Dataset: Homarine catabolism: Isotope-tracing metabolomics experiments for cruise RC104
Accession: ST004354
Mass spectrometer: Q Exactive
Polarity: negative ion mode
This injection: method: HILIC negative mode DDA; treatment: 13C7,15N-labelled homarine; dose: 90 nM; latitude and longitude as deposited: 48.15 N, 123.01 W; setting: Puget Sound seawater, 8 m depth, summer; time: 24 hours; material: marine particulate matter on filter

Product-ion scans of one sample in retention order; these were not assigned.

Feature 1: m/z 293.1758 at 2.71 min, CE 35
61.9872 : 73
71.0127 : 59
79.9561 : 33
96.9589 : 30
99.0077 : 31
146.9649 : 49
192.1148 : 39
219.2770 : 70
220.1465 : 417
221.1543 : 999
236.1053 : 790
293.1772 : 314

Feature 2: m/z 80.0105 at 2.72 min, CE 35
52.0416 : 796
56.0123 : 852
61.9695 : 999
63.9612 : 966

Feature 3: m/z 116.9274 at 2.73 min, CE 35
71.0490 : 6
73.0283 : 22
90.0085 : 14
99.9246 : 199
116.9274 : 999

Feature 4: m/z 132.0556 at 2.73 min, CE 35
50.0024 : 46
50.9819 : 32
64.0181 : 53
65.0134 : 126
67.0290 : 672
77.0133 : 73
81.0446 : 240
91.0290 : 999
93.0002 : 44
100.8857 : 39
105.0448 : 309
132.0558 : 979

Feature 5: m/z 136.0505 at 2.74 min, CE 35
58.9299 : 242
63.9612 : 306
65.0133 : 288
67.0289 : 264
81.0445 : 254
93.0445 : 232
95.9751 : 312
136.0507 : 999

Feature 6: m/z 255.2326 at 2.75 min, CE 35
218.2053 : 7
255.2330 : 999

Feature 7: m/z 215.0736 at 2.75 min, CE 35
65.9571 : 112
66.9649 : 219
81.9520 : 7
92.0494 : 26
93.0527 : 43
138.0385 : 29
139.0420 : 20
142.9964 : 41
143.9998 : 54
144.0082 : 55
147.0999 : 78
149.1156 : 141
158.0075 : 15
159.0106 : 22
171.0190 : 10
189.0293 : 7
215.0737 : 999

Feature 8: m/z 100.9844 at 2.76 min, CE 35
56.9946 : 999
58.0286 : 481
60.9919 : 515
84.9498 : 149

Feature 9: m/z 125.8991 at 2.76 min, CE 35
53.7482 : 21
57.6122 : 17
60.9582 : 15
62.2034 : 17
63.2559 : 15
71.9798 : 18
72.5027 : 22
72.6010 : 17
75.8151 : 21
79.1495 : 20
90.3641 : 18
122.1969 : 19
125.8988 : 999

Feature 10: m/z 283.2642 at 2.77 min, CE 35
283.2643 : 999

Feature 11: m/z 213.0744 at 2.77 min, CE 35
63.9613 : 99
64.9691 : 199
65.9685 : 16
66.9649 : 8
92.0494 : 29
93.0528 : 37
136.0429 : 28
137.0464 : 19
141.0007 : 34
142.0043 : 40
146.0968 : 9
147.1000 : 72
148.1124 : 13
149.1157 : 112
156.0117 : 17
157.0152 : 23
213.0782 : 999

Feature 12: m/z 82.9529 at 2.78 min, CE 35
66.9581 : 54
82.9530 : 999

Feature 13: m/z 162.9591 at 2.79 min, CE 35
56.9946 : 999
61.9872 : 39
121.0510 : 134
122.9666 : 398
135.0442 : 30
140.9773 : 311
162.9595 : 91

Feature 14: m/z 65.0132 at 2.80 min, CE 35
64.0055 : 23
64.9691 : 12
65.0133 : 999

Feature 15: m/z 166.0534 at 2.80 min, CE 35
79.9562 : 487
80.9640 : 41
166.0536 : 999

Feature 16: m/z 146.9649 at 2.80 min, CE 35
61.9872 : 999
105.0446 : 38
106.0396 : 32

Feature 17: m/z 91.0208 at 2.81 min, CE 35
50.0024 : 503
59.9661 : 189
64.0181 : 98
65.0134 : 40
74.9896 : 999
75.9610 : 158
76.9691 : 32
91.0209 : 676

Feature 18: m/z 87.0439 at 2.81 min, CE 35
56.0672 : 35
57.0007 : 35
63.8915 : 31
87.0439 : 999

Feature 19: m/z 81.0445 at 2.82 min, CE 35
64.0181 : 44
65.0133 : 190
81.0446 : 999

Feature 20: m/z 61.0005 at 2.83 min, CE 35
60.9919 : 999

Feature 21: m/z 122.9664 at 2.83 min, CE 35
56.9946 : 442
58.0286 : 197
59.9841 : 227
65.0134 : 133
81.0446 : 999
82.0287 : 372
83.9920 : 80
95.0126 : 94
96.0443 : 153

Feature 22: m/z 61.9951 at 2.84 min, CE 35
60.9920 : 8
61.9872 : 999
61.9952 : 399

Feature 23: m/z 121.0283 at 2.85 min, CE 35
56.0831 : 60
59.0856 : 55
61.0250 : 57
65.9973 : 281
93.0334 : 234
94.9920 : 101
121.0284 : 999

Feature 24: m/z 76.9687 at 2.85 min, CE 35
59.9661 : 30
59.9841 : 46
76.9689 : 999

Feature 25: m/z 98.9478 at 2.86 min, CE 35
70.0859 : 7
82.9529 : 20
98.9479 : 999

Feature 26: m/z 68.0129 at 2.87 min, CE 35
50.0024 : 405
62.4331 : 13
65.9973 : 38
68.0130 : 999

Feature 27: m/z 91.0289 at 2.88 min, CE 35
50.0024 : 220
59.0126 : 16
59.9661 : 58
64.0054 : 12
64.0180 : 55
65.0132 : 20
74.9896 : 341
75.9610 : 56
91.0290 : 999

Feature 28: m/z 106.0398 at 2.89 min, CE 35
56.9317 : 10
59.9953 : 18
64.0181 : 122
65.0134 : 151
80.9915 : 10
106.0400 : 999

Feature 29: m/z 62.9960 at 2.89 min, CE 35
60.9920 : 8
62.9962 : 999

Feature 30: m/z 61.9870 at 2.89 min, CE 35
60.9920 : 7
61.9872 : 999
61.9953 : 400

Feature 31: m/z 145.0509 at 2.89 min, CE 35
61.9457 : 118
77.0133 : 134
99.0803 : 135
103.8772 : 135
118.0400 : 999
118.8474 : 115
145.0512 : 338

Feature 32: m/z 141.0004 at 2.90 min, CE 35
63.9612 : 845
74.9927 : 373
93.0333 : 223
97.9247 : 179
99.0079 : 156
99.0551 : 160
141.0008 : 999

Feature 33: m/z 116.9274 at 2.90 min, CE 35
73.0283 : 17
90.0086 : 25
99.9247 : 180
116.9275 : 999

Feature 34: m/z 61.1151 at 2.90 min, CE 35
60.9919 : 999

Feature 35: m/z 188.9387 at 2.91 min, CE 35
56.9946 : 852
59.9841 : 157
82.9530 : 45
85.0083 : 62
105.0146 : 129
106.0398 : 29
128.9984 : 45
162.9593 : 64
188.9388 : 999

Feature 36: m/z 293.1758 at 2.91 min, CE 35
61.9872 : 50
71.0127 : 77
96.9589 : 31
192.1155 : 56
217.8658 : 106
220.1466 : 442
221.1544 : 999
236.1054 : 753
293.1781 : 251

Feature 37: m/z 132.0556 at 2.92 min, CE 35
53.9328 : 60
64.0181 : 74
65.0133 : 81
67.0290 : 603
69.9213 : 69
77.0133 : 152
81.0447 : 214
91.0290 : 901
93.0000 : 166
105.0447 : 327
132.0558 : 999

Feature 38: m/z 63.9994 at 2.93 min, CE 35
54.4716 : 23
60.9921 : 25
62.4731 : 26
63.9995 : 999

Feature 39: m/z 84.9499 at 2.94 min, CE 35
68.9551 : 55
84.9501 : 999

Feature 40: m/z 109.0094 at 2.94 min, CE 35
50.0024 : 51
58.0287 : 81
64.0181 : 39
67.0290 : 999
68.0131 : 99
82.0286 : 298
89.0033 : 100
109.0095 : 323

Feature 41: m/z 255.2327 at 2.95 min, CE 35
255.2330 : 999

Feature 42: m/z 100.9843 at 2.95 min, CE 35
56.9946 : 999
58.0286 : 180
60.9919 : 263
61.9871 : 205

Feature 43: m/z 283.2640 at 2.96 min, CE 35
218.2021 : 9
283.2644 : 999

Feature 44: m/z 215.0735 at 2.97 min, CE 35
64.9691 : 7
65.9571 : 116
66.9649 : 204
92.0493 : 23
93.0528 : 42
114.9352 : 8
116.9334 : 8
138.0386 : 27
139.0420 : 15
142.9964 : 35
143.9999 : 56
144.0082 : 46
147.1000 : 86
149.1157 : 130
158.0074 : 19
159.0108 : 23
171.0192 : 7
215.0738 : 999

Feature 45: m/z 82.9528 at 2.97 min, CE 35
66.9580 : 47
82.9529 : 999

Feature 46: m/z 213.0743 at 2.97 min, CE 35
63.9612 : 90
64.9691 : 193
65.9685 : 13
66.9648 : 8
92.0493 : 26
93.0527 : 29
136.0428 : 24
137.0465 : 17
141.0006 : 31
142.0042 : 47
146.0966 : 9
147.0999 : 69
148.1124 : 16
149.1156 : 114
156.0114 : 13
157.0152 : 23
213.0781 : 999

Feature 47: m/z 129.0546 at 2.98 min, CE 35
84.9419 : 999
86.9835 : 822

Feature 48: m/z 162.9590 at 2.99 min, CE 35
56.9946 : 999
61.9872 : 30
121.0509 : 96
122.9665 : 374
140.9772 : 313
162.9594 : 126

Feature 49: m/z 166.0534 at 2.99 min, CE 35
79.9561 : 457
80.9640 : 38
166.0535 : 999

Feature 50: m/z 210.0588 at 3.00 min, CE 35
63.9612 : 128
64.9691 : 131
80.9641 : 26
92.0493 : 52
121.0284 : 36
122.0316 : 61
141.0006 : 643
146.0963 : 23
156.0117 : 579
210.0590 : 999

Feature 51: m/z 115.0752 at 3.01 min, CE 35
63.8872 : 45
71.0126 : 50
71.0490 : 61
73.0395 : 109
97.9304 : 54
112.0282 : 43
115.0753 : 999

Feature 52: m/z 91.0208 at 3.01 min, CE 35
50.0024 : 249
59.0126 : 37
59.9661 : 135
64.0181 : 70
69.9170 : 31
73.1017 : 32
74.9896 : 999
75.9609 : 157
91.0209 : 517

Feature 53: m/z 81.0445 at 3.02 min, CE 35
64.0181 : 54
65.0133 : 189
81.0446 : 999

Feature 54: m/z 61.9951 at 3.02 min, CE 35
60.9919 : 7
61.9872 : 999
61.9952 : 384

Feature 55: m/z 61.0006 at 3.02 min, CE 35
60.9919 : 999

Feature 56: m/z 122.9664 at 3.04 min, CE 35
55.0662 : 121
56.9946 : 742
57.0135 : 142
58.0287 : 173
59.9842 : 252
60.9919 : 149
64.0180 : 163
68.0851 : 122
74.0634 : 117
75.8963 : 132
81.0445 : 999
82.0286 : 235

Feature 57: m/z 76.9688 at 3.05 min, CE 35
59.9661 : 31
59.9841 : 28
76.9688 : 999

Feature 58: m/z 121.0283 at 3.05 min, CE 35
58.0901 : 60
64.0097 : 73
65.9974 : 272
93.0334 : 235
94.0284 : 56
94.9918 : 99
121.0284 : 999

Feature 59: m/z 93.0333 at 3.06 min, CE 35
65.0134 : 18
65.0385 : 14
65.9974 : 14
70.0571 : 6
73.0104 : 39
73.0702 : 5
73.1074 : 5
74.9895 : 10
93.0334 : 999

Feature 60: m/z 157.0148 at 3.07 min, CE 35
65.0133 : 20
78.9722 : 57
79.9563 : 19
79.9800 : 52
90.9702 : 442
92.0493 : 123
93.0527 : 588
113.0598 : 32
130.0400 : 47
157.0152 : 999

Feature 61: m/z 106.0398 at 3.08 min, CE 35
59.9953 : 11
64.0181 : 100
65.0133 : 148
70.0717 : 5
79.0290 : 11
106.0399 : 999

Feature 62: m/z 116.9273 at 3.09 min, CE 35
57.0336 : 7
71.0491 : 12
73.0283 : 22
90.0084 : 12
99.9246 : 186
100.9902 : 6
116.9274 : 999

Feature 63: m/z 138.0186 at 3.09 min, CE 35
65.9546 : 52
79.9562 : 58
103.9191 : 114
108.0207 : 352
135.0472 : 61
138.0188 : 999

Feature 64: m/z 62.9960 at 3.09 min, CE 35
60.9919 : 6
62.9962 : 999

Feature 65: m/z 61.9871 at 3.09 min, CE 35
60.9920 : 9
61.9872 : 999
61.9952 : 396

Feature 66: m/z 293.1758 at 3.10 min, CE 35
61.9871 : 75
71.0126 : 85
79.9562 : 38
96.9589 : 36
146.9652 : 58
192.1151 : 60
220.1466 : 500
221.1544 : 999
236.1052 : 850
293.1776 : 256

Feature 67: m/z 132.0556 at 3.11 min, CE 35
60.9172 : 106
65.0133 : 138
67.0290 : 748
77.0132 : 279
81.0446 : 191
91.0290 : 904
93.0001 : 222
105.0446 : 530
132.0558 : 999

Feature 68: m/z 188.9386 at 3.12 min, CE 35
56.9946 : 999
59.9841 : 157
82.9529 : 32
85.0082 : 40
105.0146 : 113
128.9984 : 37
147.0666 : 38
162.9591 : 45
188.9388 : 972

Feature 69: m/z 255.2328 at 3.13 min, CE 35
255.2330 : 999

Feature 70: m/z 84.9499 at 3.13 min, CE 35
68.9551 : 43
84.9500 : 999

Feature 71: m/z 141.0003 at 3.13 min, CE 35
63.9613 : 999
74.9927 : 478
93.0335 : 172
119.1527 : 134
129.0216 : 137
141.0008 : 848

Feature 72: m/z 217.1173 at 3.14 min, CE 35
58.9656 : 652
63.9575 : 670
92.9279 : 948
114.9353 : 856
116.9335 : 999
133.9359 : 813

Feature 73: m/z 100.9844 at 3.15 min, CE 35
56.9946 : 999
58.0286 : 318
60.9920 : 491
70.0795 : 194
73.0464 : 173
79.9584 : 164

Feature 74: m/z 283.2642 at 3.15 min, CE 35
283.2643 : 999
